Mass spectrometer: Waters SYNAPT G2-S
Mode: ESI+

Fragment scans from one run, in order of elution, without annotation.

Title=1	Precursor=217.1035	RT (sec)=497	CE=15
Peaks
[133.930,100]
[135.926,52]
[136.922,42]
[176.054,40]
[178.087,38]
$$$$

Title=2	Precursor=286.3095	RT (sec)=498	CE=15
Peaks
[101.986,37]
[107.088,44]
[122.067,90]
[133.101,93]
[134.036,34]
[139.083,83]
[159.078,49]
[184.860,49]
[225.082,63]
[258.186,46]
[268.295,62]
[268.302,35]
[269.137,63]
[271.141,39]
[277.734,100]
[279.163,46]
[282.187,46]
[286.311,66]
$$$$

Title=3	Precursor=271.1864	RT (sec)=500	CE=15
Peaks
[124.969,27]
[150.914,23]
[151.921,24]
[161.080,30]
[171.110,27]
[180.083,26]
[181.099,28]
[185.059,43]
[201.090,100]
[212.112,42]
[216.139,47]
[239.093,20]
[259.107,26]
$$$$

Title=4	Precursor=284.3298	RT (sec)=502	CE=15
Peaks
[105.069,26]
[114.902,18]
[118.910,36]
[123.025,18]
[131.072,22]
[133.134,34]
[134.094,32]
[142.040,26]
[145.080,47]
[159.097,20]
[227.850,22]
[243.173,31]
[243.818,62]
[251.316,16]
[284.334,100]
$$$$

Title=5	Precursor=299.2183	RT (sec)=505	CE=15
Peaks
[122.075,96]
[219.882,60]
[222.020,83]
[256.118,77]
[257.958,100]
[287.105,50]
$$$$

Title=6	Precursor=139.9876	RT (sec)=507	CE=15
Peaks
[100.955,100]
[100.960,78]
[104.936,99]
[132.222,74]
$$$$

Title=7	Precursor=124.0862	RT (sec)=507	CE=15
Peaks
[110.078,100]
[116.014,65]
$$$$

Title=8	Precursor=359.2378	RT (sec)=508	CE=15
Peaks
[117.071,5]
[130.979,5]
[134.097,8]
[139.843,5]
[179.077,5]
[241.275,6]
[278.168,6]
[296.032,6]
[329.938,7]
[330.005,10]
[330.080,8]
[359.240,100]
$$$$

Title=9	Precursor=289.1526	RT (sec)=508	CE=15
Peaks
[107.082,48]
[110.070,45]
[124.085,55]
[143.082,100]
[205.887,50]
[213.911,95]
[221.082,45]
[228.019,50]
[249.042,50]
[249.053,48]
[267.036,67]
[282.203,55]
$$$$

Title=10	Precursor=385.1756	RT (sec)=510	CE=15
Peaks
[136.030,57]
[136.091,57]
[141.069,21]
[163.071,21]
[189.163,32]
[241.091,28]
[247.973,24]
[256.145,33]
[274.857,27]
[283.005,38]
[287.689,21]
[323.987,21]
[325.330,34]
[334.940,27]
[346.673,29]
[369.166,29]
[371.329,70]
[385.173,100]
$$$$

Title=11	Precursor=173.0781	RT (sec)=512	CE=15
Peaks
[117.072,21]
[151.157,21]
[158.100,100]
$$$$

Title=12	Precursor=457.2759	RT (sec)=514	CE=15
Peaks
[103.909,11]
[119.935,10]
[128.017,9]
[159.053,9]
[255.848,10]
[265.831,14]
[325.318,9]
[331.227,10]
[340.258,11]
[347.169,10]
[370.700,9]
[380.448,16]
[394.954,9]
[403.807,12]
[425.949,9]
[431.379,11]
[441.526,9]
[457.274,100]
$$$$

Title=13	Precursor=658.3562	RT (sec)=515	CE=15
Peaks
[130.166,4]
[192.897,4]
[285.351,5]
[314.897,5]
[378.190,4]
[391.234,6]
[409.323,6]
[415.162,4]
[427.441,4]
[454.181,4]
[458.441,6]
[592.316,7]
[602.622,4]
[608.576,4]
[612.783,4]
[638.869,7]
[655.301,4]
[658.357,100]
$$$$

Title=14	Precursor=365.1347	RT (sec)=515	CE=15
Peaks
[105.114,8]
[153.070,6]
[166.096,7]
[179.038,15]
[197.044,8]
[202.091,6]
[203.054,8]
[207.974,10]
[281.986,8]
[327.755,8]
[349.116,9]
[354.200,9]
[365.135,100]
$$$$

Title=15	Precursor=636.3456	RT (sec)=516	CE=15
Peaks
[169.154,7]
[283.784,9]
[303.020,8]
[325.217,13]
[333.166,8]
[347.184,7]
[365.133,10]
[395.182,7]
[465.536,7]
[478.259,11]
[498.879,7]
[511.247,9]
[533.082,15]
[552.305,10]
[560.036,8]
[594.743,7]
[621.372,9]
[636.346,100]
$$$$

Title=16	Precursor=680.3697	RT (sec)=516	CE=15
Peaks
[200.862,100]
[337.240,33]
[355.163,59]
[366.091,56]
[384.908,34]
[389.050,38]
[438.651,31]
[454.999,74]
[467.284,36]
[504.346,43]
[504.720,44]
[506.136,48]
[546.312,31]
[608.670,36]
[636.841,34]
[653.587,48]
[663.415,59]
[680.371,51]
$$$$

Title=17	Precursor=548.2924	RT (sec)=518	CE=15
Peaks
[186.959,6]
[205.838,7]
[245.979,7]
[277.097,7]
[282.971,8]
[293.702,6]
[346.791,7]
[376.856,10]
[417.079,8]
[431.773,7]
[458.182,8]
[472.713,7]
[476.353,6]
[478.466,6]
[497.961,9]
[535.939,7]
[548.286,100]
[548.298,74]
$$$$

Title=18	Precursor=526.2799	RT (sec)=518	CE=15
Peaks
[111.041,4]
[116.940,4]
[199.096,5]
[259.110,4]
[278.901,6]
[291.860,5]
[298.021,8]
[312.876,3]
[314.205,4]
[333.217,4]
[391.198,7]
[391.788,5]
[406.119,4]
[406.942,5]
[410.727,4]
[467.165,5]
[499.181,4]
[526.279,100]
$$$$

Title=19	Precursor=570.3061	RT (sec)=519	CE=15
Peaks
[201.114,43]
[216.130,37]
[227.126,66]
[259.144,55]
[386.206,49]
[387.882,40]
[420.839,57]
[432.080,69]
[470.201,52]
[507.040,76]
[513.747,54]
[529.776,45]
[531.250,39]
[548.525,45]
[549.957,52]
[551.316,100]
[557.225,58]
[560.346,60]
$$$$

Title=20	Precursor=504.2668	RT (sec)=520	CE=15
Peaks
[137.071,8]
[224.880,6]
[235.246,16]
[242.149,10]
[253.105,15]
[271.147,8]
[301.162,18]
[308.124,14]
[340.966,13]
[386.836,10]
[406.956,7]
[434.704,16]
[436.811,10]
[504.265,100]
$$$$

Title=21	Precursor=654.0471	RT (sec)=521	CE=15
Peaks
[111.042,3]
[185.803,3]
[196.936,4]
[249.178,4]
[401.256,5]
[420.200,3]
[444.149,3]
[445.495,4]
[481.206,8]
[521.815,3]
[550.200,4]
[566.641,10]
[593.577,3]
[605.370,3]
[624.783,4]
[625.337,5]
[635.609,4]
[654.045,100]
$$$$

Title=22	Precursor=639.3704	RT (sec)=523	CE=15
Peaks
[144.930,5]
[249.908,4]
[384.784,6]
[463.250,7]
[464.121,4]
[529.296,4]
[564.305,6]
[587.664,4]
[595.353,8]
[595.672,5]
[595.854,5]
[596.012,16]
[610.359,9]
[611.353,4]
[616.337,6]
[617.658,10]
[621.285,4]
[639.368,100]
$$$$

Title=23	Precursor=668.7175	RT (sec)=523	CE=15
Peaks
[145.069,35]
[181.017,33]
[227.146,38]
[227.191,76]
[336.802,45]
[344.815,40]
[354.924,44]
[357.758,33]
[473.785,44]
[499.737,98]
[533.335,40]
[575.574,42]
[584.494,42]
[584.809,62]
[620.408,71]
[625.355,44]
[625.694,91]
[633.329,100]
$$$$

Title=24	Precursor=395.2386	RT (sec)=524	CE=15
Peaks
[111.081,28]
[128.987,65]
[143.117,81]
[153.088,35]
[154.122,43]
[159.147,48]
[164.928,43]
[214.113,35]
[232.033,41]
[293.179,56]
[303.233,33]
[336.804,100]
[349.228,47]
[349.236,60]
[355.151,93]
[357.153,37]
[381.314,26]
[395.244,31]
$$$$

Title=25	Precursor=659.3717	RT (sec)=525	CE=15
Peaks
[131.048,33]
[226.925,23]
[233.063,23]
[269.136,32]
[390.949,27]
[434.954,25]
[452.258,100]
[513.250,72]
[525.533,27]
[542.095,53]
[551.303,49]
[559.219,31]
[559.798,48]
[566.669,53]
[567.703,54]
[583.441,25]
[593.195,23]
[594.797,78]
$$$$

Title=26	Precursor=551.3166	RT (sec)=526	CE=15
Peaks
[208.080,2]
[229.815,2]
[239.290,5]
[278.162,2]
[282.199,3]
[351.002,2]
[352.765,2]
[354.161,2]
[367.153,4]
[403.812,2]
[412.321,2]
[463.246,3]
[465.799,2]
[487.800,3]
[497.982,2]
[522.631,2]
[537.788,3]
[551.319,100]
$$$$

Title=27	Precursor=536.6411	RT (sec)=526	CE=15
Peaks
[161.096,2]
[282.350,3]
[300.893,3]
[303.165,2]
[349.183,1]
[390.891,2]
[406.191,2]
[440.673,1]
[449.900,2]
[473.213,4]
[482.072,2]
[485.262,2]
[515.401,2]
[520.836,2]
[521.261,2]
[529.796,3]
[534.393,3]
[536.641,100]
$$$$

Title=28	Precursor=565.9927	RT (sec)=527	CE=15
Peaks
[123.009,12]
[163.033,8]
[186.913,12]
[199.091,8]
[220.823,10]
[229.105,10]
[246.878,8]
[256.885,13]
[279.756,10]
[303.187,10]
[344.817,10]
[347.920,9]
[380.147,8]
[417.253,13]
[475.451,10]
[499.197,14]
[521.966,11]
[565.989,100]
$$$$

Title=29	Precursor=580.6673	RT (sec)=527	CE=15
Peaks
[196.214,17]
[283.262,18]
[301.080,29]
[301.140,38]
[407.767,16]
[445.451,21]
[449.720,24]
[475.877,15]
[486.903,15]
[493.014,28]
[510.039,20]
[521.972,16]
[536.634,28]
[536.654,18]
[548.796,21]
[550.452,22]
[560.507,19]
[580.663,100]
$$$$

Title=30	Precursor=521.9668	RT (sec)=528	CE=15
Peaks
[104.109,8]
[112.113,7]
[125.000,9]
[166.061,8]
[167.979,8]
[184.073,11]
[257.132,8]
[267.206,12]
[315.188,8]
[317.852,8]
[325.286,8]
[335.181,9]
[350.878,12]
[385.178,10]
[447.256,8]
[459.680,12]
[464.227,15]
[521.974,100]
$$$$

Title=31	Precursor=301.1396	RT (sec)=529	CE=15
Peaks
[120.844,22]
[134.997,21]
[145.821,39]
[158.109,25]
[175.050,21]
[197.170,25]
[225.165,31]
[234.181,31]
[242.041,24]
[247.278,45]
[252.134,25]
[271.336,21]
[274.160,54]
[275.849,29]
[286.119,40]
[288.201,28]
[295.921,26]
[301.139,100]
$$$$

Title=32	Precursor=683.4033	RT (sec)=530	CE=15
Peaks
[332.276,1]
[337.369,1]
[340.332,1]
[385.180,1]
[447.760,1]
[463.752,1]
[471.237,1]
[507.267,1]
[553.308,1]
[567.103,1]
[597.570,1]
[615.879,1]
[625.720,1]
[647.859,1]
[657.632,1]
[671.538,1]
[676.301,1]
[683.403,100]
$$$$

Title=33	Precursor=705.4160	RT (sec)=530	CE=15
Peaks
[120.989,3]
[155.899,2]
[268.234,2]
[379.845,2]
[408.009,3]
[425.422,2]
[511.727,2]
[537.272,2]
[558.137,2]
[559.301,2]
[604.103,2]
[639.374,2]
[639.696,4]
[662.346,2]
[664.784,2]
[671.380,2]
[683.931,2]
[705.415,100]
$$$$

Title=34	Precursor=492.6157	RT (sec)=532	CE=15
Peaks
[163.071,78]
[184.109,84]
[184.888,89]
[258.746,51]
[268.145,54]
[269.981,46]
[315.896,95]
[338.022,46]
[342.040,59]
[344.034,54]
[367.223,51]
[374.138,54]
[375.191,78]
[395.021,73]
[413.320,68]
[438.242,51]
[447.269,59]
[480.497,100]
$$$$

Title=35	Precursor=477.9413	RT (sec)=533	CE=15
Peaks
[134.085,28]
[140.961,32]
[159.113,23]
[171.029,28]
[189.016,26]
[201.040,21]
[201.864,24]
[217.144,25]
[227.109,29]
[230.021,44]
[268.834,29]
[283.047,35]
[288.891,23]
[324.103,39]
[377.162,56]
[416.496,32]
[418.356,41]
[477.947,100]
$$$$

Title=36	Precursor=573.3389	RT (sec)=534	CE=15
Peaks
[107.128,3]
[277.829,3]
[343.806,3]
[374.768,2]
[397.074,2]
[475.872,3]
[490.770,3]
[494.253,3]
[495.151,3]
[507.823,2]
[509.341,3]
[510.941,4]
[518.374,2]
[520.332,2]
[521.174,3]
[524.092,2]
[551.299,3]
[573.341,100]
$$$$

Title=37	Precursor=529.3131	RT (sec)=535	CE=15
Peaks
[126.067,1]
[135.082,1]
[144.888,1]
[171.100,1]
[214.116,1]
[222.913,1]
[310.039,2]
[322.671,1]
[350.703,2]
[352.105,1]
[388.776,2]
[392.255,1]
[402.046,2]
[419.215,2]
[446.651,2]
[463.240,1]
[515.819,1]
[529.313,100]
$$$$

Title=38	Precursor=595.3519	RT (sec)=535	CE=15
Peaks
[213.147,6]
[287.923,6]
[301.910,6]
[311.297,7]
[320.256,6]
[323.161,7]
[331.187,5]
[346.794,5]
[407.754,5]
[418.935,9]
[422.745,8]
[426.766,6]
[437.877,8]
[444.932,6]
[478.782,6]
[551.314,13]
[570.676,11]
[595.355,100]
$$$$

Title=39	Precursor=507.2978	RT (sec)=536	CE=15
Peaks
[114.094,2]
[207.102,2]
[215.087,3]
[224.035,2]
[226.089,2]
[258.222,2]
[271.153,3]
[332.177,2]
[332.203,2]
[347.171,2]
[364.125,2]
[377.167,3]
[419.514,2]
[464.743,2]
[467.569,2]
[471.173,3]
[503.904,2]
[507.301,100]
$$$$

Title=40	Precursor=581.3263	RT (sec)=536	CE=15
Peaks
[101.058,70]
[103.075,65]
[215.020,100]
[232.813,54]
[240.886,54]
[252.872,59]
[283.261,57]
[368.137,57]
[400.329,68]
[401.149,54]
[407.120,81]
[420.294,62]
[440.263,70]
[524.202,62]
[527.383,100]
[545.055,76]
[551.314,76]
[581.334,87]
$$$$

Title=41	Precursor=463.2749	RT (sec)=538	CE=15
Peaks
[100.099,3]
[217.085,3]
[241.169,4]
[257.137,4]
[269.039,5]
[297.785,4]
[335.379,3]
[337.083,4]
[343.926,4]
[346.008,4]
[346.239,4]
[381.145,6]
[381.890,6]
[404.160,3]
[427.657,3]
[427.764,3]
[453.457,3]
[463.274,100]
$$$$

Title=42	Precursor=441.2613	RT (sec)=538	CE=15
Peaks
[141.051,6]
[210.816,5]
[227.131,6]
[243.116,6]
[249.187,5]
[285.245,8]
[288.291,7]
[302.046,5]
[312.814,6]
[320.133,5]
[325.311,8]
[330.979,6]
[355.053,6]
[378.199,7]
[397.864,5]
[407.715,5]
[419.226,9]
[441.262,100]
$$$$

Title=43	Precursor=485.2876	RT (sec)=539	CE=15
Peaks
[113.022,17]
[126.901,19]
[164.925,20]
[187.159,16]
[199.096,16]
[303.972,21]
[315.057,19]
[336.806,22]
[357.296,26]
[365.777,19]
[386.238,16]
[417.072,22]
[417.299,16]
[446.269,16]
[462.733,19]
[478.282,44]
[485.281,50]
[485.290,100]
$$$$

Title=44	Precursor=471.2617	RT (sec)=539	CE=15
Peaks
[178.961,51]
[184.892,43]
[221.882,74]
[225.077,62]
[232.975,47]
[247.061,100]
[265.036,53]
[275.078,79]
[277.927,51]
[282.115,64]
[298.279,49]
[317.139,45]
[328.994,49]
[353.142,51]
[360.774,62]
[373.761,47]
[385.203,60]
[427.288,43]
$$$$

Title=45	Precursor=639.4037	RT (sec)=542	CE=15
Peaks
[111.043,1]
[175.161,1]
[199.096,1]
[287.149,1]
[303.145,1]
[408.784,1]
[435.247,1]
[513.267,1]
[553.290,2]
[553.301,1]
[554.305,1]
[558.444,1]
[610.440,1]
[639.403,100]
$$$$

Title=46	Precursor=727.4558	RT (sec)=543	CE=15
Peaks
[217.021,3]
[271.156,3]
[454.697,4]
[482.953,2]
[513.831,3]
[569.217,3]
[570.889,3]
[574.907,4]
[575.771,3]
[641.344,3]
[643.969,6]
[670.738,3]
[685.422,5]
[688.370,3]
[689.505,3]
[705.049,4]
[727.446,58]
[727.458,100]
$$$$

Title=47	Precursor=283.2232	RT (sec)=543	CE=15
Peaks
[100.019,48]
[115.051,46]
[117.957,36]
[134.095,63]
[134.099,100]
[158.038,70]
[158.207,36]
[211.136,58]
[220.281,79]
[267.221,91]
[280.224,46]
$$$$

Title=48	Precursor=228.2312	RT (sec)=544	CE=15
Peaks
[128.062,45]
[153.019,73]
[165.924,100]
[186.070,58]
[228.235,23]
$$$$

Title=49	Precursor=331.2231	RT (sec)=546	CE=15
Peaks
[105.144,19]
[105.858,24]
[161.095,24]
[176.099,20]
[212.037,20]
[240.266,26]
[250.026,24]
[255.087,20]
[272.273,21]
[273.341,46]
[276.338,25]
[287.198,24]
[294.742,34]
[301.171,25]
[304.853,21]
[325.972,37]
[326.012,23]
[331.220,100]
$$$$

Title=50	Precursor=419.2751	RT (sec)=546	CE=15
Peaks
[155.964,2]
[237.010,2]
[254.205,2]
[286.978,2]
[288.867,2]
[292.202,2]
[293.132,3]
[322.147,2]
[333.166,2]
[336.915,2]
[343.222,2]
[357.122,2]
[365.104,2]
[365.129,2]
[377.140,2]
[385.800,2]
[413.158,3]
[419.274,100]
$$$$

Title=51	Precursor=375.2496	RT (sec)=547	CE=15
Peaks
[136.076,4]
[151.039,3]
[189.049,3]
[191.040,5]
[216.099,5]
[226.077,12]
[231.844,4]
[238.876,6]
[249.103,9]
[255.122,3]
[317.112,5]
[320.935,4]
[321.983,4]
[335.137,3]
[336.132,4]
[375.248,100]
$$$$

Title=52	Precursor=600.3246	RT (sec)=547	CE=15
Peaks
[153.947,9]
[175.149,8]
[216.835,6]
[232.813,11]
[292.911,6]
[301.881,12]
[311.291,6]
[331.226,6]
[336.753,6]
[339.172,16]
[375.198,11]
[400.721,9]
[464.790,6]
[487.835,6]
[550.716,12]
[578.644,6]
[585.274,7]
[600.328,100]
$$$$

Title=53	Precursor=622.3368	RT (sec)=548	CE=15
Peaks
[135.032,48]
[137.013,48]
[164.919,39]
[329.865,59]
[334.867,38]
[378.387,59]
[389.870,43]
[392.180,49]
[438.874,39]
[439.155,41]
[453.839,45]
[454.668,55]
[476.390,39]
[499.583,59]
[540.275,100]
[557.092,61]
[592.838,38]
[605.872,43]
$$$$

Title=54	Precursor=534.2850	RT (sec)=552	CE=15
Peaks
[202.892,81]
[214.060,100]
[222.006,66]
[226.014,69]
[244.887,66]
[274.884,75]
[304.835,50]
[309.269,62]
[343.227,53]
[344.835,56]
[345.818,47]
[364.787,56]
[371.323,59]
[388.886,66]
[397.966,59]
[416.040,47]
[445.300,56]
[453.208,56]
$$$$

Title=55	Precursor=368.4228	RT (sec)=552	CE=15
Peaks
[133.037,15]
[147.115,21]
[196.023,8]
[199.061,10]
[224.115,9]
[227.083,16]
[232.103,23]
[245.212,9]
[253.082,25]
[284.122,11]
[299.186,11]
[304.857,9]
[309.252,9]
[351.098,10]
[368.419,90]
[368.427,100]
$$$$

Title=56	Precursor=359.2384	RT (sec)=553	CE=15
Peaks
[112.962,5]
[118.067,7]
[146.104,8]
[167.056,5]
[243.018,9]
[245.156,5]
[268.299,9]
[276.136,7]
[285.186,11]
[334.685,5]
[359.236,100]
[359.243,61]
$$$$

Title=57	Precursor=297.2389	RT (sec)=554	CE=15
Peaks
[140.822,20]
[146.120,21]
[148.915,22]
[150.049,20]
[157.164,17]
[172.059,18]
[188.845,40]
[197.067,43]
[215.224,25]
[229.927,17]
[232.080,18]
[250.066,16]
[257.182,19]
[264.868,27]
[271.091,23]
[285.758,20]
[295.120,27]
[297.239,100]
$$$$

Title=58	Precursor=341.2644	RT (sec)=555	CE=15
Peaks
[115.053,3]
[134.080,4]
[136.086,5]
[181.069,4]
[183.126,7]
[186.221,4]
[186.914,3]
[188.944,3]
[208.804,5]
[257.711,5]
[263.828,4]
[284.169,3]
[341.266,100]
$$$$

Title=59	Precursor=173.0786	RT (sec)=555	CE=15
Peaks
[104.035,68]
[109.137,100]
[116.050,84]
[127.052,41]
[130.062,42]
[130.069,62]
[133.063,43]
[133.071,51]
[145.092,59]
[159.091,51]
[160.088,59]
$$$$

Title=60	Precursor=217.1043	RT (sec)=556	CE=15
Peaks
[100.959,15]
[115.053,48]
[128.060,37]
[133.076,28]
[133.099,15]
[134.098,25]
[143.075,19]
[160.102,14]
[161.093,28]
[174.098,21]
[182.057,27]
[189.068,16]
[190.138,100]
[203.128,25]
[217.106,15]
$$$$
